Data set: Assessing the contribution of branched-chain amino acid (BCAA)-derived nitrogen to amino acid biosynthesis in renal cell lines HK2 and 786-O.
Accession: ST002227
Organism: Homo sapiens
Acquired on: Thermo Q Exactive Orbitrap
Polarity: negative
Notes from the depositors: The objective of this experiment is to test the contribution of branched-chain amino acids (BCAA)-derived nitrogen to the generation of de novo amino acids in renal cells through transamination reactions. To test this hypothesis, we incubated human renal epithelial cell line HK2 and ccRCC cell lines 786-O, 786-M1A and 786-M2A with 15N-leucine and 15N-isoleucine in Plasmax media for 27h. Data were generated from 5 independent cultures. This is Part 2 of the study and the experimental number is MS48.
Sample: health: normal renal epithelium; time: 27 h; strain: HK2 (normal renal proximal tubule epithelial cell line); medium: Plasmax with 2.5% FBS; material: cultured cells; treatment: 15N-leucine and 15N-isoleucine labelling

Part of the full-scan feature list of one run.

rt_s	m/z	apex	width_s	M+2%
553	288.908	6.4e4	13	-
554	180.059	7.4e4	23	-
554	188.939	6.3e4	13	-
556	258.981	6.0e5	59	-
556	260.979	6.0e5	57	-
556	233.923	1.8e5	18	-
556	162.959	1.2e5	16	-
556	261.977	7.7e4	21	-
557	130.062	5.6e5	4	-
557	89.037	5.1e5	5	-
557	84.009	4.3e5	11	-
557	359.119	1.9e5	17	-
557	234.921	1.1e5	20	-
557	286.911	1.1e5	22	-
557	292.890	9.8e4	10	-
557	252.883	9.6e4	23	-
557	99.008	5.7e4	10	-
558	80.917	2.2e5	16	-
558	313.930	2.0e5	18	-
558	146.965	1.3e5	15	-
558	254.881	9.4e4	16	-
558	94.992	8.3e4	7	-
558	228.931	7.6e4	17	-
559	89.024	8.1e5	18	-
559	113.024	6.4e5	16	-
559	170.996	6.3e5	45	-
559	161.045	4.4e5	39	-
559	128.035	2.8e5	23	-
559	143.034	2.7e5	27	-
559	310.901	1.7e5	15	-
559	124.121	1.5e5	84	-
559	131.034	1.3e5	67	-
559	298.989	9.5e4	14	-
559	88.036	6.8e4	6	-
559	271.090	6.0e4	13	-
559	170.043	5.8e4	13	-
561	208.934	3.9e5	16	-
561	119.035	3.2e5	22	-
561	87.008	1.9e5	74	-
561	192.911	8.4e4	18	-
